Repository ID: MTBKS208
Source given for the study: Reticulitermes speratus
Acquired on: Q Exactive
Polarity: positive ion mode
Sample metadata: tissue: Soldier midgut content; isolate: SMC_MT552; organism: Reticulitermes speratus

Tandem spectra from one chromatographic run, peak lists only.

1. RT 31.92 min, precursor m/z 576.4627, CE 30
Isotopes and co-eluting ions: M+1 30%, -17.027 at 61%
# MZ  int
257.1896  999
173.1325  978
285.2423  892
239.1816  710
147.1166  684
57.0707  590
201.1270  582
133.1022  556
109.1019  535
297.8476  524
66.0998  495

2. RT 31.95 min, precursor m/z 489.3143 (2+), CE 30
# MZ  int
89.0605  999
133.0863  771
177.1131  282
91.5923  202
87.0447  147
80.0555  121
327.2526  105
73.0291  105
221.1383  98
155.0990  92
102.0680  89
149.1178  79
124.0810  75
131.0708  56
507.0066  47
178.1155  47
824.2853  46
164.1053  42

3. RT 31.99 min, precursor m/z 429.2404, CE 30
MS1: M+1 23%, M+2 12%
# MZ  int
91.5918  999
327.0790  555
342.5971  510
350.0879  469
115.2844  436
89.8584  395
85.4261  374

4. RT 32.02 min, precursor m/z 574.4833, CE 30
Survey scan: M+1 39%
# MZ  int
458.1950  999
273.8306  954
212.0156  943
521.7671  942
408.7848  883
276.3120  871
218.1046  855
532.6069  831

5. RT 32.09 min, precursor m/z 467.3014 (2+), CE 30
# MZ  int
89.0606  999
133.0864  836
177.1124  260
87.0449  136
155.0997  126
80.0553  116
102.0681  98
221.1391  91
73.0292  81
146.0941  75
124.0815  72
149.1178  62
91.5934  59
134.0895  57
199.1253  44
131.0704  41

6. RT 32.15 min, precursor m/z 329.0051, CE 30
# MZ  int
98.9849  999
184.9698  130
174.9928  109
159.0419  92
176.9898  48
90.9774  46
227.0178  45

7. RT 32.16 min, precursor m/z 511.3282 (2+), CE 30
# MZ  int
89.0606  999
133.0863  790
91.5911  284
177.1128  242
87.0446  225
102.0686  128
146.0940  125
80.0552  104
124.0812  102
523.3121  96
913.2568  92
370.0512  86
95.3894  86
73.0655  84
309.4964  82
200.1705  81
140.8947  76

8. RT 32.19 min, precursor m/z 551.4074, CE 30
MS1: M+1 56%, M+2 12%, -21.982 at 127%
# MZ  int
551.4085  999
507.7824  706
374.9418  658
368.0083  630
63.0332  496

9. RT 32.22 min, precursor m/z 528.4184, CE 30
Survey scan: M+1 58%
# MZ  int
183.1181  999
171.1177  637
157.1017  606
93.0702  513
185.1340  507
105.0706  505
133.1021  466
227.1797  464
283.2981  438
81.0705  413
196.8274  413
96.0569  405
159.9052  403
109.1010  390
58.0104  385
69.0708  373

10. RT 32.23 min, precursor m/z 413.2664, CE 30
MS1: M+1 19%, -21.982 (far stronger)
# MZ  int
269.0140  999
251.0034  411
311.0616  374
335.7687  178
105.0577  158
96.8632  141
56.0590  138
50.9033  136

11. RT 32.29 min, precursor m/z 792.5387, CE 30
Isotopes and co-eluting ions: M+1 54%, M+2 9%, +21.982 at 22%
# MZ  int
109.1020  999
493.3877  580
67.0548  501
83.0861  500
81.0711  482
146.9820  480
227.1274  393
97.1018  375
133.0650  307

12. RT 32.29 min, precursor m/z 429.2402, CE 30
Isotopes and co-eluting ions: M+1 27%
# MZ  int
327.0782  999
204.1326  998
91.0869  749
327.0414  744
404.7911  672
69.9546  644
108.0123  623
246.0372  594

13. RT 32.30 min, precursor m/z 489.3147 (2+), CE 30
# MZ  int
89.0605  999
133.0863  817
177.1125  313
91.5937  156
87.0447  127
73.0292  117
155.0996  107
327.2528  93
124.0812  92
102.0682  90
80.0558  75
134.0900  75
149.1177  69
221.1390  63
107.0707  58
667.1542  52
283.1764  49
199.1271  48

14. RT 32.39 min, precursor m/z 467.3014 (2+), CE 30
# MZ  int
89.0606  999
133.0863  744
177.1126  249
91.5927  196
80.0552  149
124.0811  149
73.0291  136
102.0684  121
87.0445  115
155.0992  85
199.1262  78
149.1177  68
134.0899  59
221.1396  58
146.0940  53
90.0634  44

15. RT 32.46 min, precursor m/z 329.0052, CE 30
# MZ  int
98.9848  999
184.9697  141
159.0421  71
174.9922  68

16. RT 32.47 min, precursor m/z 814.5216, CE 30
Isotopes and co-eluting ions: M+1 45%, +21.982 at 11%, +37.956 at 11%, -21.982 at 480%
# MZ  int
164.0088  999
120.9667  953
244.2535  555
219.0643  466
743.9230  456
305.0382  436
463.2738  419
269.0233  393
250.8600  379
95.8659  314

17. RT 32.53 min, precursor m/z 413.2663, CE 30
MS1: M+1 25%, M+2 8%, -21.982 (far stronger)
# MZ  int
269.0129  999
251.0039  491
311.0610  451
413.2648  377
301.1426  372
311.6867  262
226.9677  240

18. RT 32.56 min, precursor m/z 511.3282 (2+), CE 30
# MZ  int
89.0606  999
133.0862  800
91.5928  286
208.2068  277
177.1128  273
80.0552  133
87.0445  105
131.0709  90
355.8546  82
102.0683  80
952.3097  79
124.0808  79
73.0289  79
221.1375  71
132.6173  66
150.0816  64
179.4693  62
75.5775  57

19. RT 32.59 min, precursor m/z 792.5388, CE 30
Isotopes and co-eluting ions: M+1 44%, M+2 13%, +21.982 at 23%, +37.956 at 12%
# MZ  int
109.1019  999
493.3857  838
674.3246  500
329.9590  477
67.0552  455
173.1181  454
495.4039  437
142.0274  437
95.0863  420
162.8204  370
146.9818  356
114.1103  351
89.0587  334

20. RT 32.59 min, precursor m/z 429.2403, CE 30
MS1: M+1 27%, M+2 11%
# MZ  int
352.1303  999
82.9131  960
337.0766  920
172.9368  870

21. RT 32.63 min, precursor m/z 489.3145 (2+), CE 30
# MZ  int
89.0605  999
133.0863  809
177.1127  386
80.0554  176
102.0681  154
87.0446  140
91.5944  122
124.0809  105
73.0290  98
327.2540  97
221.1389  79
149.1176  65
134.0894  63
155.0989  60
117.0913  49
146.0946  44
283.1759  41

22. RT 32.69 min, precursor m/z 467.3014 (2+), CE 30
# MZ  int
89.0606  999
133.0864  728
177.1126  209
102.0683  135
87.0448  133
80.0553  86
73.0290  84
221.1390  74
91.5929  67
124.0814  65
149.1174  58
73.0657  53
90.0641  51
155.0999  49
134.0899  49

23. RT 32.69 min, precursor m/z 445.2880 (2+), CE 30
# MZ  int
89.0606  999
133.0864  717
203.1282  577
177.1128  299
91.5925  275
87.0446  200
80.0554  156
155.0993  124
102.0682  114
71.0860  108
124.0811  101
73.0288  98
146.0941  91
204.1322  90
221.1396  80
139.1122  76
149.1176  71
185.1167  60

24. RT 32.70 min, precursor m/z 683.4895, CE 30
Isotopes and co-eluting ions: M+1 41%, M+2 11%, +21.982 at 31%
# MZ  int
359.0293  999
163.9883  989
145.9771  927
91.0578  577
225.0446  310
239.0945  275
358.9870  269
167.0562  260
224.8633  242

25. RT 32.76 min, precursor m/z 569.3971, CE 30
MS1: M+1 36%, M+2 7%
# MZ  int
164.0388  999
90.8652  955
111.1438  889
86.8711  881
104.0126  874
226.0652  860
69.9196  826
63.0933  784

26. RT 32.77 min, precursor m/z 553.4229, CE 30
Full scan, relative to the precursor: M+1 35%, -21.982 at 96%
# MZ  int
553.4238  999
139.0724  45
153.8999  36
184.9135  35
62.9961  28

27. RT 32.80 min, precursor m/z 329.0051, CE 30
# MZ  int
98.9849  999
184.9703  151
174.9931  97
159.0421  92
176.9897  50
227.0175  40

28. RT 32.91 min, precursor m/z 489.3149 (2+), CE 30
# MZ  int
89.0605  999
133.0863  772
177.1123  269
91.5952  187
73.0291  129
80.0554  128
327.2542  120
87.0448  116
124.0810  100
102.0682  94
149.1176  74
199.1250  62
91.5889  61
90.0636  58
328.2570  56
155.0988  52
221.1389  48
107.0708  45

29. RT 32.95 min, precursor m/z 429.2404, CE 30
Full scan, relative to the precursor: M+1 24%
# MZ  int
91.5956  999
91.5898  835
67.9671  388
79.0597  382
62.5592  351

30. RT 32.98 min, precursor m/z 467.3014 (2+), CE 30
# MZ  int
89.0606  999
133.0864  799
177.1129  283
91.5942  189
87.0444  122
73.0292  112
102.0681  108
124.0811  103
221.1394  86
149.1180  83
80.0553  83
155.0993  81
90.0641  61
131.0712  54
199.1258  49
146.0939  47
134.0898  44

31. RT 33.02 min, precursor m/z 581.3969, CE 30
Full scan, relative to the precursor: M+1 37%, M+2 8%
# MZ  int
91.5940  999
548.8875  271
472.0598  259
225.4697  255
79.3221  255
273.4551  244
180.8794  244
67.2675  216
55.0876  213

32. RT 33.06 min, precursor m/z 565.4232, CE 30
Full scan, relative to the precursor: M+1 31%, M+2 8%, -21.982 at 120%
# MZ  int
565.4234  999
473.3565  65
89.0604  65
528.7999  50
490.4379  48
115.1335  44
87.8962  43
78.8812  41
66.0166  37

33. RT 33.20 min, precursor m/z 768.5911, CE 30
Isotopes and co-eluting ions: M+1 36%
# MZ  int
184.0739  999
146.9821  309
86.0972  135
467.9381  62
586.5004  58
102.9228  49
184.9284  44
53.9568  41

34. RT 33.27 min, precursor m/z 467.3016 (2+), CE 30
# MZ  int
89.0607  999
133.0865  816
177.1127  335
87.0449  150
102.0681  120
155.0999  101
80.0554  101
73.0292  101
124.0816  100
91.5942  85
149.1176  72
134.0897  66
199.1261  54
146.0941  47
90.0639  44
221.1389  40

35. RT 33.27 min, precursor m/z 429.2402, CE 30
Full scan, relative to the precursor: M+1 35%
# MZ  int
91.5919  999
294.8903  214
265.5287  188
333.0610  179
100.2624  160
131.6171  156
95.6775  151
124.2060  150
155.7631  146

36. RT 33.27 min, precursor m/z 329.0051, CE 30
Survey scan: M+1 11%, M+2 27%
# MZ  int
98.9849  999
184.9701  133
174.9927  80
159.0421  71
176.9898  53

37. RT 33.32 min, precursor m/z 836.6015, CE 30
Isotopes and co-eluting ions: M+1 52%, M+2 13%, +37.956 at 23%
# MZ  int
184.0738  999
86.0970  71
222.0893  54
185.0761  46

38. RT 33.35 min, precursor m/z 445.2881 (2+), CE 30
# MZ  int
89.0606  999
133.0862  726
203.1283  599
177.1128  247
91.5920  171
73.0293  156
204.1322  123
80.0552  117
102.0681  116
71.0863  94
87.0449  88
124.0811  73
139.1121  68
359.0297  68
107.0710  67
185.1175  67
781.5423  58
149.1176  56

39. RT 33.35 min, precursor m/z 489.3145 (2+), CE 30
# MZ  int
89.0606  999
133.0864  914
177.1129  280
80.0555  158
87.0446  133
327.2529  122
102.0684  121
73.0291  114
124.0813  108
155.0997  96
149.1177  86
91.5943  70
90.0640  51
221.1390  50
107.0709  49
521.9048  48
242.3976  45
684.4463  44

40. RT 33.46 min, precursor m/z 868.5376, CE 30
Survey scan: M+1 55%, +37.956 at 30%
# MZ  int
86.0974  999
504.3461  759
502.3307  446
822.5316  359
588.2988  303
268.0255  274
95.0863  254
163.0163  227
104.1080  211
601.5215  210
868.5349  207
184.0744  206
823.5403  192
763.4578  182
286.0368  173
586.2787  170
308.0586  163
838.3414  162

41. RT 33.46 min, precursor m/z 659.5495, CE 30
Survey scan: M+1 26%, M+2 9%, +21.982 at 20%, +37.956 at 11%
# MZ  int
516.5145  999
222.2221  762
517.5191  556
534.5269  469
250.2538  262
336.3262  204
535.5258  180
67.0552  151
109.1021  148
81.0709  126
223.2268  120
57.0708  120
126.0321  119
601.9797  111
178.0355  111
230.7678  106
93.0706  104
181.0952  104

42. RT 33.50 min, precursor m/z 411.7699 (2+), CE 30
# MZ  int
504.3438  999
502.3293  722
339.2216  717
337.2059  711
319.1956  656
86.0971  636
321.2124  510
91.5958  370
125.0003  280
503.3316  271
505.3505  212
169.2812  200
130.5101  197
338.2118  193
90.9775  190
305.2715  190
798.9480  176
320.1954  170

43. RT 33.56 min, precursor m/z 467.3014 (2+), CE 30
# MZ  int
89.0606  999
133.0864  678
177.1126  256
91.5903  121
87.0447  96
73.0292  90
102.0682  87
80.0552  86
221.1389  78
155.0994  76
134.0900  62
124.0811  60
91.5965  54
90.0635  48

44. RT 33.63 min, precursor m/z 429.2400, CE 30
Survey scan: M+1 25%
# MZ  int
91.5919  999
327.0788  271
287.3758  208
208.0989  203
144.7865  189
264.4770  181
58.6900  175
98.2854  166
51.6881  150

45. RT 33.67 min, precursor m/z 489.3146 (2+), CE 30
# MZ  int
89.0606  999
133.0863  885
177.1127  303
87.0448  135
102.0683  113
91.5902  98
80.0554  95
327.2533  83
134.0903  74
149.1178  71
175.0976  68
91.5960  62
124.0808  62
73.0293  61
131.0706  53
328.2531  51
221.1384  50
155.0995  50

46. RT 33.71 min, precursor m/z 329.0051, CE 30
# MZ  int
98.9849  999
184.9689  138
159.0419  71
174.9924  60
176.9899  44

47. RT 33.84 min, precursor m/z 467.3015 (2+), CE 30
# MZ  int
89.0606  999
133.0863  834
177.1123  349
91.5949  166
80.0553  130
73.0290  98
124.0811  92
87.0446  91
102.0683  87
134.0898  70
199.1254  60
155.0996  58
146.0941  53
149.1174  49
107.0707  49
221.1392  48
91.5884  47
73.0658  42

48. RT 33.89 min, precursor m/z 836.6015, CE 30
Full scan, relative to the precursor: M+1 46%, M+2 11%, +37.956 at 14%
# MZ  int
184.0738  999
222.0891  68
86.0973  56
185.0770  46

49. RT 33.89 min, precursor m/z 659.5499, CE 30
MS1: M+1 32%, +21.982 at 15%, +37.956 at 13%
# MZ  int
516.5135  999
517.5173  438
336.3285  385
222.2224  376
534.5256  369
106.0660  281
131.8702  189
130.0256  184
67.0552  183
208.2071  181
348.9285  159
69.9490  150
69.0703  140
55.0550  132

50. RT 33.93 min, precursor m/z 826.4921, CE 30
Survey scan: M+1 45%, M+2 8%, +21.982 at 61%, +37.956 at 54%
# MZ  int
475.2140  999
473.1989  938
455.1891  384
515.2436  333
457.2031  285
319.1946  205
517.2582  197
780.4800  193
339.2208  179
337.2068  142
197.9847  137
476.2133  128
444.2201  125
438.2060  110
518.2631  105
223.9738  95
130.9150  80
117.0648  79

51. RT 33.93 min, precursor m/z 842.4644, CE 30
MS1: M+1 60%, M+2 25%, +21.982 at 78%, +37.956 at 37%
# MZ  int
335.1663  999
471.1623  478
334.1626  353
491.1897  338
473.1759  313
386.3539  190
805.1287  188
81.0708  184
310.0747  180
214.0500  175

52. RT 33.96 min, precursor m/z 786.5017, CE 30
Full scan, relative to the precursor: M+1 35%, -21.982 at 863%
# MZ  int
184.0739  999
786.5026  234
185.0774  170
167.9801  132
86.0973  96
441.2409  74
439.2208  60
506.2621  58
185.9911  57
186.0786  45
504.2460  44
325.2133  40

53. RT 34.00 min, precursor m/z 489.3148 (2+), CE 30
# MZ  int
89.0606  999
133.0864  786
177.1125  249
91.5930  193
87.0446  142
102.0685  122
80.0551  100
124.0812  92
90.0637  79
73.0292  75
327.2534  60
149.1175  58
221.1392  56
292.7310  53
131.0704  51
383.1118  50
484.2700  43
324.4383  42

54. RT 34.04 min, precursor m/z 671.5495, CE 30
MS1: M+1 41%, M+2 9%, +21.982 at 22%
# MZ  int
234.2223  999
235.2250  360
529.5186  131
528.5140  124
309.1502  54

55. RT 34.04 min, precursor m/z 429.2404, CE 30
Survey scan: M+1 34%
# MZ  int
327.0786  999
292.3595  453
100.0373  415
316.6982  403
143.1318  379

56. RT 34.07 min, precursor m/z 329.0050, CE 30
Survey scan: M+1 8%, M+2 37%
# MZ  int
98.9848  999
184.9697  96
159.0422  80
174.9926  78

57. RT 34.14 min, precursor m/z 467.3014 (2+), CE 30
# MZ  int
89.0606  999
133.0864  769
177.1128  284
87.0451  144
102.0681  117
91.5940  107
80.0552  105
73.0292  91
155.0988  89
149.1177  74
221.1389  74
124.0809  70
199.1257  68
90.0635  55
146.0940  52
134.0888  52
73.0656  49
177.6145  49

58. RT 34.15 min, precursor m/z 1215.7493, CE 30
# MZ  int
1215.7527  999
877.7509  93
786.5371  88
231.8975  79
715.8671  77
137.0087  75
109.9496  70

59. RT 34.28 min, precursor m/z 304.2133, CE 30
# MZ  int
111.1174  999
69.0706  303
112.1207  73
199.1696  59

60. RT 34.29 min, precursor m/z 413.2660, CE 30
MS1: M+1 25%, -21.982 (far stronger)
# MZ  int
269.0132  999
251.0041  648
311.0606  397
413.2650  376
402.0994  224
325.0484  211
299.0168  192
100.8717  184
69.9766  157

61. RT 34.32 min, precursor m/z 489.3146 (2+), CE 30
# MZ  int
89.0606  999
133.0863  818
177.1125  272
91.5952  198
87.0447  162
124.0812  158
102.0682  113
80.0553  110
327.2532  108
149.1174  102
73.0291  100
91.5890  67
221.1387  66
134.0898  63
199.1259  49
497.6976  48
654.6514  47
660.6965  45

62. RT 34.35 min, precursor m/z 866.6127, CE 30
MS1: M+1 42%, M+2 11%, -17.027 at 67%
# MZ  int
71.0864  999
85.1020  710
589.5549  423
590.5609  158
99.1175  108
510.5217  96
146.9814  86
129.0175  79
81.0711  75
131.0774  72

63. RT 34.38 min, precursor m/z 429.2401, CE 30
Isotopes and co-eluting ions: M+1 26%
# MZ  int
327.0799  999
328.3565  818
55.0128  691
59.9994  686

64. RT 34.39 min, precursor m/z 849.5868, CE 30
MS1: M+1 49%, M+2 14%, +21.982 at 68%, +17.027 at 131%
# MZ  int
71.0864  999
85.1019  744
146.9817  248
589.5583  203
86.0969  148
197.9532  140
613.0204  135
213.9785  129
387.2061  128
99.1180  120
59.0704  109

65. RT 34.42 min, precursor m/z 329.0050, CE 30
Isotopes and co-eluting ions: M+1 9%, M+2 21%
# MZ  int
98.9848  999
184.9696  130
174.9924  96
159.0423  62

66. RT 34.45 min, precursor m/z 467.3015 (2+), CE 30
# MZ  int
89.0606  999
133.0862  714
177.1126  255
91.5913  183
87.0450  157
102.0682  124
80.0556  103
149.1174  86
155.0996  83
124.0811  79
73.0292  72
134.0892  63
146.0944  57
90.0637  53
131.0708  52

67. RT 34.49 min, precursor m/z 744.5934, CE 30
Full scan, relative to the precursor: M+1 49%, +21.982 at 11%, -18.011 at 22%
# MZ  int
184.0737  999
236.2377  309
185.0769  87
224.2371  61
86.0975  59
237.2422  51

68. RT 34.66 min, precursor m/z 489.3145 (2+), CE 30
# MZ  int
89.0606  999
133.0864  890
177.1126  351
91.5949  200
87.0451  195
73.0292  156
80.0552  112
102.0682  109
155.0997  83
164.1066  61
149.1180  60
199.1268  57
134.0903  56
221.1397  51
327.2032  50
90.0640  49
327.2533  44
381.3328  43

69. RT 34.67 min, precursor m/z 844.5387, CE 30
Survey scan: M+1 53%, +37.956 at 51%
# MZ  int
478.3316  999
504.3461  978
86.0974  932
798.5308  601
577.5234  338
562.2825  253
184.0739  253
739.4589  242
81.0707  239
799.5280  215
844.5344  215
578.5278  199
588.2964  179
146.9823  178
529.2264  169
311.8337  165
505.3406  164
95.0861  160

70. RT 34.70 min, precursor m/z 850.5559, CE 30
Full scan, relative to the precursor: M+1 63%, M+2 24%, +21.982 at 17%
# MZ  int
146.9822  999
599.5004  400
86.0974  280
577.5182  201
723.4898  156
782.5634  146
600.5038  110
578.5204  100
724.4937  69
478.3298  69
775.1252  44
519.1705  42
475.0386  41

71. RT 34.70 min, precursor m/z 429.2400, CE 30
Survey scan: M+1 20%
# MZ  int
313.2052  999
339.2211  643
331.2162  539
86.0972  538
327.0788  321
321.2092  283
163.0155  158
355.2540  154
159.9107  150
295.1956  148
147.8842  145
60.9623  138
90.9776  133
119.0092  126

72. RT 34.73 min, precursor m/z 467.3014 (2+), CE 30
# MZ  int
89.0606  999
133.0864  899
177.1126  277
91.5907  152
73.0291  142
102.0685  116
80.0553  106
87.0445  103
155.0996  88
149.1174  62
146.0947  60
91.5971  59
221.1389  52
199.1277  40
134.0902  40
283.1765  40

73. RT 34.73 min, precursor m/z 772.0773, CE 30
# MZ  int
184.0739  999
146.9822  120
86.0974  114
185.0771  92

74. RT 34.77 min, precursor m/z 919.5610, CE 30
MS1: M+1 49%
# MZ  int
301.0020  999
86.0973  874
146.9822  692
504.3447  493
478.3290  489
184.0741  330
343.0463  276
104.1079  217
529.8535  200
625.0991  186
343.3114  172
479.3291  171
98.1213  132
